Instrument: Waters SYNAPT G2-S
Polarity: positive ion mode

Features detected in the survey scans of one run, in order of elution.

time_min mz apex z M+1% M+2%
2.20 131.086 5.2e2 - - -
2.20 221.129 5.0e2 - - -
2.20 218.117 4.9e2 - - -
2.20 151.075 4.8e2 - - -
2.20 140.070 4.8e2 - - -
2.20 108.045 4.8e2 - - -
2.20 236.089 4.6e2 - - -
2.22 152.070 2.3e3 - - -
2.22 146.117 2.0e3 - - -
2.22 208.096 1.5e3 - - -
2.22 298.201 1.3e3 - - -
2.22 487.061 1.3e3 - - -
2.22 212.091 1.1e3 - - -
2.22 136.075 1.1e3 - - -
2.22 309.109 9.7e2 - - -
2.22 224.127 9.2e2 - - -
2.22 239.106 8.2e2 - - -
2.22 143.118 7.5e2 - - -
2.22 242.137 7.3e2 - - -
2.22 133.101 6.9e2 - - -
2.22 310.146 6.7e2 - - -
2.22 197.092 6.5e2 - - -
2.22 206.117 6.2e2 - - -
2.22 259.103 6.1e2 - - -
2.22 289.128 6.1e2 - - -
2.22 124.024 5.9e2 - - -
2.22 191.107 5.8e2 - - -
2.22 335.100 5.5e2 - - -
2.22 228.123 5.4e2 - - -
2.22 169.097 5.4e2 - - -
2.22 140.053 5.1e2 - - -
2.22 251.105 5.1e2 - - -
2.22 246.023 5.1e2 - - -
2.22 146.059 4.9e2 - - -
2.22 281.151 4.6e2 - - -
2.24 122.024 1.6e3 - - -
2.24 378.148 1.4e3 - - -
2.24 291.083 1.2e3 - - -
2.24 215.102 1.1e3 - - -
2.24 238.093 9.6e2 - - -
2.24 270.077 9.1e2 - - -
2.24 110.035 8.4e2 - - -
2.24 235.133 8.2e2 - - -
2.24 550.627 7.8e2 1 52 -
2.24 135.030 7.5e2 - - -
2.24 105.069 7.2e2 - - -
2.24 283.111 6.0e2 - - -
2.24 113.054 5.9e2 - - -
2.24 308.147 5.8e2 - - -
2.24 164.070 5.5e2 - - -
2.24 219.139 5.5e2 - - -
2.24 217.122 5.4e2 - - -
2.24 142.097 5.3e2 - - -
2.24 165.055 5.3e2 - - -
2.24 119.085 5.1e2 - - -
2.24 272.112 5.0e2 - - -
2.24 147.118 5.0e2 - - -
2.24 267.135 5.0e2 - - -
2.24 284.112 4.9e2 - - -
2.24 226.068 4.9e2 - - -
2.24 226.180 4.7e2 - - -
2.24 230.102 4.7e2 - - -
2.25 185.071 2.4e3 - - -
2.25 190.061 2.1e3 - - -
2.25 209.092 1.7e3 - - -
2.25 308.104 1.6e3 - - -
2.25 181.060 1.5e3 - - -
2.25 200.091 1.3e3 - - -
2.25 191.081 1.2e3 - - -
2.25 181.086 1.1e3 - - -
2.25 360.079 8.5e2 1 38 -
2.25 261.086 7.8e2 - - -
2.25 147.055 7.6e2 - - -
2.25 128.071 7.2e2 - - -
2.25 242.139 6.4e2 - - -
2.25 225.123 5.7e2 - - -
2.25 220.097 5.2e2 - - -
2.25 163.086 5.2e2 - - -
2.25 111.044 4.6e2 - - -
2.25 230.079 4.6e2 - - -
2.25 164.038 4.6e2 - - -
2.27 271.092 2.5e3 - - -
2.27 301.139 2.2e3 1 20 -
2.27 760.217 1.8e3 1 51 -
2.27 135.055 1.7e3 - - -
2.27 226.144 1.3e3 - - -
2.27 187.180 1.2e3 - - -
2.27 255.065 1.2e3 - - -
2.27 350.122 9.9e2 - - -
2.27 120.044 9.5e2 - - -
2.27 131.068 8.0e2 - - -
2.27 272.063 7.2e2 - - -
2.27 115.075 6.7e2 - - -
2.27 267.101 6.6e2 - - -
2.27 355.070 6.0e2 - - -
2.27 275.076 5.6e2 - - -
2.27 217.098 5.5e2 - - -
2.27 231.079 5.0e2 - - -
2.27 537.164 5.0e2 - - -
2.27 248.112 4.6e2 - - -
2.29 226.037 1.8e3 - - -
2.29 283.128 1.7e3 - - -
2.29 123.044 1.6e3 - - -
2.29 419.132 1.2e3 - - -
2.29 471.088 9.7e2 - - -
2.29 107.049 9.6e2 - - -
2.29 180.065 9.1e2 - - -
2.29 221.080 6.1e2 - - -
2.29 195.077 6.1e2 - - -
2.29 258.097 6.1e2 - - -
2.29 365.101 5.6e2 - - -
2.29 127.061 5.2e2 - - -
2.29 191.125 5.1e2 - - -
2.29 376.055 4.6e2 - - -
2.31 133.064 1.1e3 - - -
2.31 137.060 9.5e2 - - -
2.31 204.068 8.5e2 - - -
2.31 835.235 8.5e2 - - -
2.31 188.091 6.7e2 - - -
2.31 223.144 6.2e2 - - -
2.31 368.169 6.1e2 - - -
2.31 281.149 6.0e2 - - -
2.31 279.093 5.3e2 - - -
2.31 229.155 5.2e2 - - -
2.32 232.154 1.7e3 - - -
2.32 257.095 1.2e3 - - -
2.32 216.123 1.2e3 - - -
2.32 141.065 7.9e2 - - -
2.32 450.107 7.0e2 - - -
2.32 198.112 6.7e2 - - -
2.32 196.997 5.0e2 - - -
2.32 176.107 4.9e2 - - -
2.32 136.039 4.7e2 - - -
2.34 233.092 1.3e3 - - -
2.34 186.058 8.7e2 - - -
2.34 178.024 6.6e2 - - -
2.34 123.116 4.9e2 - - -
2.34 339.121 4.6e2 - - -
2.36 612.180 1.2e3 - - -
2.36 355.047 1.2e3 - - -
2.36 257.030 1.0e3 - - -
2.36 198.043 9.1e2 - - -
2.36 174.055 7.5e2 - - -
2.36 143.041 6.9e2 - - -
2.36 112.076 6.3e2 - - -
2.36 287.145 5.7e2 - - -
2.36 133.032 5.4e2 - - -
2.36 106.029 5.3e2 - - -
2.36 240.101 4.8e2 - - -
2.36 762.216 4.7e2 - - -
2.37 218.138 1.3e3 - - -
2.37 314.091 1.3e3 - - -
2.37 154.086 1.3e3 - - -
2.37 116.046 1.2e3 - - -
2.37 167.071 1.1e3 - - -
2.37 208.065 9.5e2 - - -
2.37 394.148 8.5e2 - - -
2.37 536.163 8.2e2 - - -
2.37 160.043 6.6e2 - - -
2.37 181.033 6.2e2 - - -
2.37 111.092 5.3e2 - - -
2.37 339.077 4.9e2 - - -
2.37 249.058 4.8e2 - - -
2.37 190.144 4.6e2 - - -
2.41 206.081 1.4e3 - - -
2.41 219.115 7.9e2 - - -
2.41 170.036 7.1e2 - - -
2.41 114.102 6.8e2 - - -
2.41 318.096 5.3e2 - - -
2.41 146.081 5.2e2 - - -
2.41 266.138 5.0e2 - - -
2.41 109.076 4.6e2 - - -
2.43 137.071 1.3e3 - - -
2.43 253.155 7.1e2 - - -
2.43 147.092 6.4e2 - - -
2.43 229.098 4.7e2 - - -
2.45 633.681 4.6e2 - - -
2.47 799.736 1.2e3 2 82 -
2.47 355.042 7.4e2 - - -
2.47 155.117 5.8e2 - - -
2.47 190.107 5.0e2 - - -
2.49 633.180 2.2e3 1 27 -
2.49 282.132 1.7e3 - - -
2.49 791.225 1.4e3 1 30 -
2.49 300.143 7.8e2 - - -
2.49 210.149 7.5e2 - - -
2.49 298.114 7.3e2 - - -
2.49 364.023 5.5e2 - - -
2.51 160.075 2.0e3 - - -
2.51 186.075 1.2e3 - - -
2.51 720.715 1.1e3 2 54 -
2.52 712.201 8.6e2 2 63 -
2.52 641.692 6.6e2 - - -
2.54 241.052 1.5e3 - - -
2.54 450.110 7.9e2 - - -
2.54 335.121 5.1e2 - - -
2.56 125.071 8.4e2 - - -
2.56 791.724 5.3e2 - - -
2.57 113.023 1.2e3 - - -
2.59 283.125 7.7e2 - - -
